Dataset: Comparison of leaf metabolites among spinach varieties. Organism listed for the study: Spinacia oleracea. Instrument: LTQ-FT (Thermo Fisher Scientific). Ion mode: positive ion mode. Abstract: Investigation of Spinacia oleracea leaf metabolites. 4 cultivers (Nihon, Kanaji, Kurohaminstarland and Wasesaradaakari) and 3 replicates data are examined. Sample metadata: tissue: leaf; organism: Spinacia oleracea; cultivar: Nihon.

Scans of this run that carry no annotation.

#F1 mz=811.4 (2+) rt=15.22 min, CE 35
peak_mz | Rel. Int.
----- | -----
666.1 | 128
666.9 | 55
679.9 | 184
680.5 | 372
722.7 | 85
723.3 | 57
736.9 | 999
788.3 | 118
793.6 | 76
1066.6 | 66
1164.5 | 61
1165.6 | 156
1166.5 | 61
1222.4 | 47

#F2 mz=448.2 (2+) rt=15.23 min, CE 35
peak_mz | Rel. Int.
----- | -----
136.3 | 100
253.2 | 81
381.1 | 54
389.7 | 397
403.6 | 999
404.7 | 33
432.3 | 39
439.2 | 233
568.3 | 38
586.2 | 53
643.2 | 597
806.2 | 824

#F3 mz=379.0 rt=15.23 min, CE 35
peak_mz | Rel. Int.
----- | -----
310.1 | 490
311.0 | 999

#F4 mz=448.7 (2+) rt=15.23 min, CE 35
peak_mz | Rel. Int.
----- | -----
136.3 | 91
253.2 | 60
389.8 | 420
394.7 | 33
403.7 | 999
432.3 | 68
439.5 | 178
586.2 | 66
643.2 | 426
644.3 | 97
806.2 | 585
807.2 | 248

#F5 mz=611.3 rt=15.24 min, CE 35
peak_mz | Rel. Int.
----- | -----
195.2 | 139
236.2 | 109
367.2 | 129
397.2 | 336
398.3 | 912
399.2 | 863
437.2 | 128
438.2 | 118
448.2 | 221
449.2 | 875
450.1 | 999
578.6 | 88
579.2 | 380
593.2 | 83

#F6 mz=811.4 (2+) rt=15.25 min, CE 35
peak_mz | Rel. Int.
----- | -----
666.2 | 138
680.2 | 589
681.0 | 138
722.8 | 154
728.0 | 71
736.7 | 999
737.4 | 270
788.3 | 179
789.0 | 72
794.0 | 92
1066.5 | 69
1164.5 | 81
1165.5 | 199
1222.5 | 79

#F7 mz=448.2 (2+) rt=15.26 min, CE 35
peak_mz | Rel. Int.
----- | -----
136.3 | 113
253.2 | 80
381.1 | 31
389.6 | 324
394.6 | 31
403.6 | 999
404.3 | 42
432.2 | 81
439.2 | 244
568.2 | 35
586.3 | 64
621.0 | 47
643.3 | 637
806.2 | 790

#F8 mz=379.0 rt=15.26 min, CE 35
peak_mz | Rel. Int.
----- | -----
310.0 | 324
311.0 | 999

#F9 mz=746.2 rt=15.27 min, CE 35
peak_mz | Rel. Int.
----- | -----
261.0 | 999
269.4 | 62
287.3 | 135
415.0 | 62
416.9 | 68
421.9 | 57
544.4 | 73
554.2 | 126
563.0 | 89
664.7 | 68
675.1 | 76
703.5 | 77
713.5 | 65
724.5 | 115

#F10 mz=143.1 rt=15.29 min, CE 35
peak_mz | Rel. Int.
----- | -----
97.2 | 54
102.2 | 72
122.3 | 149
125.1 | 999
131.3 | 41

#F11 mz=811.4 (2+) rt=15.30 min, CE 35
peak_mz | Rel. Int.
----- | -----
666.1 | 129
666.9 | 55
680.3 | 626
722.9 | 159
736.2 | 165
737.0 | 999
788.4 | 187
793.4 | 50
794.0 | 67
1066.5 | 94
1164.5 | 81
1165.5 | 178
1166.6 | 61
1222.6 | 65

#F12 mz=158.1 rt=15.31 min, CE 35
peak_mz | Rel. Int.
----- | -----
112.2 | 851
140.1 | 999

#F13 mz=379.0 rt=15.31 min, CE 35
peak_mz | Rel. Int.
----- | -----
310.0 | 319
310.9 | 999

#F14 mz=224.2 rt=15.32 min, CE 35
peak_mz | Rel. Int.
----- | -----
93.2 | 35
121.2 | 52
164.2 | 54
165.1 | 119
178.2 | 123
182.2 | 67
183.0 | 104
196.2 | 45
206.6 | 319
207.3 | 999
215.1 | 99

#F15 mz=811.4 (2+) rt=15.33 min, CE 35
peak_mz | Rel. Int.
----- | -----
666.4 | 201
680.2 | 543
680.9 | 110
722.7 | 110
728.1 | 59
736.8 | 999
737.5 | 307
788.5 | 261
793.7 | 103
1066.4 | 59
1164.5 | 90
1165.5 | 175
1166.6 | 61
1222.5 | 69

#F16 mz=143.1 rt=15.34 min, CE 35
peak_mz | Rel. Int.
----- | -----
97.2 | 49
102.3 | 51
122.3 | 115
125.2 | 999
130.9 | 36

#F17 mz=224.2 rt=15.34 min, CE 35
peak_mz | Rel. Int.
----- | -----
121.3 | 32
142.7 | 30
153.2 | 36
154.1 | 72
165.0 | 126
178.3 | 111
182.2 | 30
183.1 | 128
193.8 | 40
197.1 | 35
201.1 | 35
207.1 | 999

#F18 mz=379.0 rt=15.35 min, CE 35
peak_mz | Rel. Int.
----- | -----
310.0 | 396
311.0 | 999

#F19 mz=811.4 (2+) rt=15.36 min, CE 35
peak_mz | Rel. Int.
----- | -----
666.2 | 94
680.2 | 413
680.9 | 89
722.8 | 117
736.8 | 999
788.2 | 139
789.0 | 51
793.1 | 40
794.0 | 64
1065.5 | 43
1066.4 | 57
1164.5 | 97
1165.4 | 130
1222.6 | 47

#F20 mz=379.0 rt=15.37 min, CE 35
peak_mz | Rel. Int.
----- | -----
310.0 | 385
311.0 | 999

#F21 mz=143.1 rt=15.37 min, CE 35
peak_mz | Rel. Int.
----- | -----
97.2 | 32
122.3 | 41
125.1 | 999

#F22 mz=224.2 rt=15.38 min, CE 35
peak_mz | Rel. Int.
----- | -----
154.3 | 30
164.2 | 57
165.1 | 48
178.2 | 163
183.1 | 122
196.2 | 43
203.7 | 38
206.3 | 190
207.2 | 999

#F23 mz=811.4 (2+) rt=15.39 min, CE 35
peak_mz | Rel. Int.
----- | -----
666.1 | 188
680.2 | 660
680.9 | 114
722.7 | 169
736.3 | 566
737.0 | 999
788.2 | 235
788.9 | 73
793.2 | 88
1065.5 | 73
1066.4 | 66
1164.6 | 168
1165.5 | 177
1222.5 | 72

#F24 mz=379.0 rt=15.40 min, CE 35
peak_mz | Rel. Int.
----- | -----
309.9 | 328
311.0 | 999

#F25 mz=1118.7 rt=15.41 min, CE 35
peak_mz | Rel. Int.
----- | -----
935.5 | 999

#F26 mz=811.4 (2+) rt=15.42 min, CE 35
peak_mz | Rel. Int.
----- | -----
666.6 | 146
680.2 | 526
680.8 | 146
722.9 | 124
736.8 | 999
737.4 | 321
788.3 | 217
793.6 | 93
1065.5 | 60
1066.4 | 105
1164.5 | 112
1165.5 | 178
1166.6 | 50
1222.6 | 79

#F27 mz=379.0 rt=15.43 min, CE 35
peak_mz | Rel. Int.
----- | -----
310.1 | 390
311.0 | 999

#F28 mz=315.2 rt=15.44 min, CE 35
peak_mz | Rel. Int.
----- | -----
112.2 | 90
140.2 | 51
158.1 | 999
269.1 | 44
297.1 | 85
306.3 | 33

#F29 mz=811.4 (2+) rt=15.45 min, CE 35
peak_mz | Rel. Int.
----- | -----
665.9 | 66
666.6 | 173
680.2 | 526
680.9 | 223
722.9 | 203
736.7 | 999
737.4 | 343
788.3 | 186
789.0 | 79
793.6 | 133
1164.5 | 63
1165.5 | 211
1166.6 | 70
1222.5 | 96

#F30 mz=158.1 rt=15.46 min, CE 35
peak_mz | Rel. Int.
----- | -----
112.2 | 920
140.1 | 999

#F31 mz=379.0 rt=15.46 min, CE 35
peak_mz | Rel. Int.
----- | -----
310.0 | 298
311.0 | 999

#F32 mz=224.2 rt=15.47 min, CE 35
peak_mz | Rel. Int.
----- | -----
165.3 | 51
178.1 | 133
192.9 | 36
196.1 | 36
206.1 | 187
207.3 | 999
215.2 | 32

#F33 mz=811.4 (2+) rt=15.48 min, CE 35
peak_mz | Rel. Int.
----- | -----
666.2 | 140
667.0 | 49
680.4 | 617
681.4 | 40
722.8 | 121
736.9 | 999
737.9 | 38
788.5 | 163
793.6 | 84
1066.4 | 71
1164.6 | 67
1165.5 | 132
1166.6 | 43
1222.6 | 71

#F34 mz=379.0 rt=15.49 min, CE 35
peak_mz | Rel. Int.
----- | -----
310.0 | 314
310.9 | 999

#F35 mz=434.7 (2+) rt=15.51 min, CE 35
peak_mz | Rel. Int.
----- | -----
226.2 | 73
308.2 | 64
313.2 | 73
326.1 | 645
328.7 | 134
331.2 | 925
382.2 | 50
425.6 | 55
538.2 | 711
543.2 | 999
544.3 | 56
656.4 | 55

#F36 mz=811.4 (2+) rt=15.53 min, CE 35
peak_mz | Rel. Int.
----- | -----
666.3 | 167
680.2 | 532
681.0 | 140
722.9 | 166
728.1 | 73
736.7 | 999
737.5 | 286
788.6 | 258
793.8 | 89
1066.4 | 71
1164.5 | 53
1165.5 | 189
1166.6 | 71
1222.5 | 75

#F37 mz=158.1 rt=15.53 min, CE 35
peak_mz | Rel. Int.
----- | -----
112.2 | 921
140.1 | 999

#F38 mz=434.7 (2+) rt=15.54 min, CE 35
peak_mz | Rel. Int.
----- | -----
213.1 | 38
226.2 | 73
308.1 | 40
313.2 | 60
326.2 | 670
328.7 | 133
331.2 | 872
382.2 | 46
425.6 | 59
538.1 | 641
543.2 | 999
544.3 | 84
656.3 | 52
763.2 | 31

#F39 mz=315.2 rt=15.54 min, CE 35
peak_mz | Rel. Int.
----- | -----
112.3 | 42
140.2 | 34
158.2 | 999
185.3 | 34
225.0 | 34
259.0 | 41
269.2 | 55
273.2 | 41
291.6 | 65
296.7 | 46
297.3 | 100
305.9 | 73
306.7 | 38

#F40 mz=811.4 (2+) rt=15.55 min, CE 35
peak_mz | Rel. Int.
----- | -----
666.5 | 99
680.2 | 407
680.9 | 144
722.8 | 142
736.9 | 999
788.5 | 172
793.6 | 80
995.4 | 40
1065.4 | 48
1066.5 | 62
1164.7 | 80
1165.6 | 151
1166.5 | 48
1222.5 | 70

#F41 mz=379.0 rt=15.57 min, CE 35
peak_mz | Rel. Int.
----- | -----
310.0 | 320
311.0 | 999

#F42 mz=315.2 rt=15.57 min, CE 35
peak_mz | Rel. Int.
----- | -----
112.2 | 58
158.2 | 999
226.9 | 30
255.0 | 34
269.0 | 33
291.6 | 47
292.2 | 39
297.2 | 92
300.5 | 61
305.9 | 82

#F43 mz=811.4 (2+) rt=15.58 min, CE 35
peak_mz | Rel. Int.
----- | -----
666.2 | 108
680.2 | 466
681.0 | 147
723.0 | 176
736.8 | 999
737.5 | 274
788.4 | 139
789.0 | 75
995.4 | 45
1066.4 | 55
1164.7 | 85
1165.5 | 147
1166.5 | 58
1222.6 | 76

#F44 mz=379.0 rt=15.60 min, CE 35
peak_mz | Rel. Int.
----- | -----
310.0 | 327
310.9 | 999

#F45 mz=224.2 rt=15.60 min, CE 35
peak_mz | Rel. Int.
----- | -----
153.1 | 37
162.0 | 50
165.1 | 109
178.2 | 194
183.0 | 128
189.1 | 44
197.1 | 50
200.8 | 46
206.1 | 210
207.2 | 999

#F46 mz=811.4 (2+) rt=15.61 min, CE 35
peak_mz | Rel. Int.
----- | -----
666.6 | 128
680.2 | 491
681.0 | 168
722.8 | 134
736.8 | 999
737.4 | 339
788.3 | 145
789.0 | 83
793.5 | 75
1066.6 | 63
1164.6 | 94
1165.5 | 151
1166.5 | 66
1222.5 | 87

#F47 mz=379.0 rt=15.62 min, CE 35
peak_mz | Rel. Int.
----- | -----
310.0 | 293
311.0 | 999

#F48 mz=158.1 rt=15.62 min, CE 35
peak_mz | Rel. Int.
----- | -----
112.2 | 839
140.1 | 999

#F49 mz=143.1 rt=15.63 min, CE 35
peak_mz | Rel. Int.
----- | -----
97.3 | 78
102.2 | 55
115.2 | 38
122.0 | 88
125.1 | 999

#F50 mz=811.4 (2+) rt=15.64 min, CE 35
peak_mz | Rel. Int.
----- | -----
666.5 | 140
680.3 | 499
680.9 | 118
722.9 | 174
736.8 | 999
737.5 | 290
788.4 | 181
793.3 | 59
794.1 | 85
1066.5 | 79
1164.6 | 97
1165.5 | 221
1166.6 | 60
1222.6 | 78

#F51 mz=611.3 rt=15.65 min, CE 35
peak_mz | Rel. Int.
----- | -----
195.2 | 123
196.2 | 89
366.2 | 113
367.2 | 122
397.1 | 311
398.2 | 624
399.2 | 795
437.2 | 102
438.2 | 102
448.1 | 192
449.2 | 714
450.2 | 999
579.2 | 355
593.2 | 86

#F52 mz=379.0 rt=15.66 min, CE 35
peak_mz | Rel. Int.
----- | -----
310.0 | 296
311.0 | 999

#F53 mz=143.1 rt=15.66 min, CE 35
peak_mz | Rel. Int.
----- | -----
97.3 | 86
102.1 | 55
115.2 | 35
122.5 | 70
125.2 | 999

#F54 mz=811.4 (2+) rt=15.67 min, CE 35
peak_mz | Rel. Int.
----- | -----
666.2 | 114
667.0 | 48
680.2 | 382
680.8 | 103
722.8 | 104
727.9 | 41
736.9 | 999
788.3 | 138
793.6 | 84
1066.5 | 55
1164.5 | 70
1165.5 | 179
1166.5 | 43
1222.5 | 84

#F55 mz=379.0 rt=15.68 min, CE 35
peak_mz | Rel. Int.
----- | -----
310.0 | 329
311.0 | 999

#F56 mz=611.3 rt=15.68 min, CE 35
peak_mz | Rel. Int.
----- | -----
195.1 | 149
196.2 | 93
365.3 | 83
366.3 | 102
367.3 | 115
397.3 | 425
398.2 | 728
399.2 | 780
437.1 | 100
438.2 | 117
448.2 | 215
449.2 | 684
450.2 | 999
579.2 | 432

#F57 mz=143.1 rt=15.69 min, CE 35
peak_mz | Rel. Int.
----- | -----
97.3 | 76
102.1 | 80
107.4 | 38
115.2 | 41
122.4 | 114
125.1 | 999
134.0 | 32

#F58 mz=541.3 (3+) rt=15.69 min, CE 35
peak_mz | Rel. Int.
----- | -----
379.2 | 73
465.3 | 60
482.1 | 40
491.3 | 189
497.9 | 92
509.6 | 130
524.9 | 32
525.6 | 107
626.2 | 31
630.5 | 34
680.0 | 93
736.3 | 999
737.0 | 815

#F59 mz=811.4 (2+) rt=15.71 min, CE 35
peak_mz | Rel. Int.
----- | -----
666.2 | 140
680.2 | 506
680.9 | 202
722.8 | 165
723.5 | 64
728.0 | 70
736.7 | 999
737.5 | 343
788.3 | 169
793.9 | 70
1066.4 | 86
1164.7 | 87
1165.6 | 170
1222.5 | 103

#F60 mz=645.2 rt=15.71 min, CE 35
peak_mz | Rel. Int.
----- | -----
267.3 | 175
285.0 | 174
303.0 | 999
417.1 | 42
433.1 | 52
465.0 | 746
483.0 | 35
524.3 | 46
563.6 | 34
565.4 | 52
617.4 | 76
626.7 | 560
627.6 | 85
633.7 | 59

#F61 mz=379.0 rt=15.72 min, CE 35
peak_mz | Rel. Int.
----- | -----
310.0 | 325
311.0 | 999

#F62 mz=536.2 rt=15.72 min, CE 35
peak_mz | Rel. Int.
----- | -----
177.2 | 583
195.1 | 686
199.2 | 157
260.8 | 140
288.2 | 281
356.0 | 412
401.0 | 277
429.0 | 999
447.1 | 662
490.8 | 184
492.1 | 214
505.8 | 215
518.2 | 626
527.2 | 252

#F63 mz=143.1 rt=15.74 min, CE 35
peak_mz | Rel. Int.
----- | -----
97.2 | 52
102.3 | 53
115.1 | 33
122.5 | 109
125.1 | 999

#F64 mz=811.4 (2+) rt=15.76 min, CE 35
peak_mz | Rel. Int.
----- | -----
666.2 | 129
666.9 | 62
680.2 | 518
681.1 | 155
723.0 | 165
728.1 | 57
736.7 | 999
737.5 | 292
788.6 | 202
1066.5 | 59
1164.6 | 63
1165.5 | 144
1166.5 | 61
1222.6 | 64

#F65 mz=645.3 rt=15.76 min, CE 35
peak_mz | Rel. Int.
----- | -----
267.1 | 194
285.2 | 364
303.1 | 999
436.2 | 66
464.4 | 59
465.1 | 632
483.1 | 57
626.4 | 47
627.0 | 543

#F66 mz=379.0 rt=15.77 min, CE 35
peak_mz | Rel. Int.
----- | -----
310.0 | 282
311.1 | 999

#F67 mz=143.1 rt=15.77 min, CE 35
peak_mz | Rel. Int.
----- | -----
97.2 | 43
102.3 | 34
115.2 | 32
122.0 | 50
125.2 | 999

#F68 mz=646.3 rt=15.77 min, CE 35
peak_mz | Rel. Int.
----- | -----
267.2 | 74
268.1 | 125
285.2 | 169
286.2 | 218
303.1 | 471
304.1 | 944
416.3 | 85
436.2 | 81
465.0 | 451
465.6 | 166
466.2 | 999
484.1 | 919
627.8 | 754
638.0 | 80

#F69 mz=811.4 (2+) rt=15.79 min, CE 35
peak_mz | Rel. Int.
----- | -----
666.2 | 99
666.9 | 40
680.3 | 518
722.8 | 87
728.1 | 45
736.9 | 999
737.9 | 46
788.5 | 170
793.5 | 102
1066.5 | 57
1164.5 | 66
1165.5 | 127
1166.6 | 37
1222.4 | 49

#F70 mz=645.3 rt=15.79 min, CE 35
peak_mz | Rel. Int.
----- | -----
267.1 | 258
285.2 | 259
303.1 | 999
321.0 | 31
417.2 | 31
464.5 | 70
465.1 | 682
483.0 | 76
583.2 | 61
627.0 | 705
632.7 | 64

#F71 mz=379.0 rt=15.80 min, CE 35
peak_mz | Rel. Int.
----- | -----
310.0 | 332
311.0 | 999

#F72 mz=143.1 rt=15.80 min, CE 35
peak_mz | Rel. Int.
----- | -----
97.3 | 49
102.2 | 35
115.2 | 33
122.4 | 111
125.1 | 999

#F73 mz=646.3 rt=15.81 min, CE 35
peak_mz | Rel. Int.
----- | -----
267.2 | 91
268.1 | 88
285.0 | 95
286.1 | 211
303.2 | 399
304.2 | 419
436.1 | 73
465.0 | 66
466.1 | 352
484.2 | 999
485.5 | 47
607.4 | 60
616.8 | 46
627.9 | 512

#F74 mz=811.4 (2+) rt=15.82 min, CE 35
peak_mz | Rel. Int.
----- | -----
666.5 | 136
680.4 | 687
681.4 | 69
722.8 | 140
727.9 | 62
736.8 | 999
737.5 | 250
788.5 | 257
793.5 | 116
1066.4 | 72
1164.6 | 93
1165.6 | 204
1166.5 | 77
1222.6 | 98

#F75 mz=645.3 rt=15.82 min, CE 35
peak_mz | Rel. Int.
----- | -----
267.1 | 178
285.1 | 268
303.2 | 999
465.1 | 626
482.9 | 69
616.5 | 45
626.8 | 556
627.5 | 199

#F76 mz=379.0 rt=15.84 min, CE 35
peak_mz | Rel. Int.
----- | -----
310.1 | 371
310.9 | 999

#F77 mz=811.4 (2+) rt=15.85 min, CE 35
peak_mz | Rel. Int.
----- | -----
666.2 | 101
680.3 | 459
722.8 | 87
727.9 | 55
736.9 | 999
788.2 | 121
789.0 | 67
793.6 | 79
1065.5 | 41
1066.4 | 56
1164.6 | 83
1165.5 | 115
1166.5 | 50
1222.5 | 65

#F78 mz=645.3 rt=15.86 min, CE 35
peak_mz | Rel. Int.
----- | -----
267.2 | 150
285.2 | 243
303.2 | 999
464.4 | 52
465.1 | 774
483.0 | 94
581.6 | 32
626.2 | 40
627.0 | 494

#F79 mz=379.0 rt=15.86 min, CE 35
peak_mz | Rel. Int.
----- | -----
310.1 | 431
311.1 | 999

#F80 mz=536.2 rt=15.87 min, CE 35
peak_mz | Rel. Int.
----- | -----
177.2 | 287
195.2 | 562
251.5 | 44
288.2 | 816
324.7 | 54
338.8 | 350
356.3 | 144
357.2 | 49
396.4 | 66
450.2 | 449
492.2 | 999
514.2 | 62
518.1 | 208
519.0 | 99

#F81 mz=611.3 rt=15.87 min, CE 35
peak_mz | Rel. Int.
----- | -----
195.1 | 156
196.1 | 87
365.2 | 94
367.2 | 123
370.1 | 102
397.2 | 380
398.2 | 748
399.2 | 893
437.0 | 106
438.2 | 177
448.3 | 319
449.2 | 766
450.1 | 999
579.2 | 524

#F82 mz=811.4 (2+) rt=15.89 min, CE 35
peak_mz | Rel. Int.
----- | -----
666.2 | 124
680.2 | 523
680.9 | 173
722.8 | 114
736.4 | 295
737.0 | 999
788.3 | 139
789.0 | 71
793.7 | 71
1066.5 | 63
1164.6 | 85
1165.5 | 172
1166.6 | 68
1222.5 | 75

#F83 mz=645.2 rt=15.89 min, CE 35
peak_mz | Rel. Int.
----- | -----
267.1 | 222
285.1 | 319
303.1 | 999
436.1 | 32
464.4 | 84
465.1 | 816
483.1 | 57
604.3 | 33
626.2 | 70
627.1 | 593

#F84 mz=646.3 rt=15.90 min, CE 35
peak_mz | Rel. Int.
----- | -----
267.3 | 76
268.3 | 104
285.3 | 75
286.2 | 106
303.2 | 316
304.2 | 377
436.2 | 59
464.9 | 167
466.0 | 491
484.1 | 999
607.2 | 55
624.0 | 32
627.5 | 44
628.1 | 471

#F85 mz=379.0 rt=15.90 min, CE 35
peak_mz | Rel. Int.
----- | -----
310.0 | 299
311.0 | 999

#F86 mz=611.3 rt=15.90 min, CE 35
peak_mz | Rel. Int.
----- | -----
195.1 | 179
196.2 | 105
237.2 | 79
367.3 | 106
370.1 | 80
397.2 | 370
398.3 | 700
399.2 | 802
437.1 | 79
438.2 | 105
448.4 | 315
449.3 | 801
450.2 | 999
579.4 | 337

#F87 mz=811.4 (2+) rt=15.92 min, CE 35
peak_mz | Rel. Int.
----- | -----
666.2 | 146
680.3 | 483
681.0 | 115
722.7 | 141
723.5 | 58
736.8 | 999
737.5 | 207
788.3 | 148
788.9 | 65
793.6 | 85
1066.5 | 76
1164.6 | 91
1165.5 | 187
1222.5 | 71

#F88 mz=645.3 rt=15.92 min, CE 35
peak_mz | Rel. Int.
----- | -----
267.2 | 172
285.2 | 324
303.2 | 999
420.8 | 54
436.2 | 94
465.0 | 714
483.1 | 114
494.5 | 46
567.5 | 42
606.7 | 33
623.3 | 46
626.0 | 51
626.9 | 694

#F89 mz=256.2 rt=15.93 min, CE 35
peak_mz | Rel. Int.
----- | -----
130.4 | 34
239.2 | 999

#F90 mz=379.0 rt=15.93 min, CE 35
peak_mz | Rel. Int.
----- | -----
310.0 | 335
311.0 | 999

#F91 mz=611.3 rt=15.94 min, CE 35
peak_mz | Rel. Int.
----- | -----
195.2 | 167
236.2 | 70
366.4 | 101
367.2 | 102
397.2 | 306
398.2 | 708
399.3 | 816
437.2 | 105
438.3 | 102
448.4 | 261
449.2 | 688
450.1 | 999
578.4 | 81
579.3 | 435
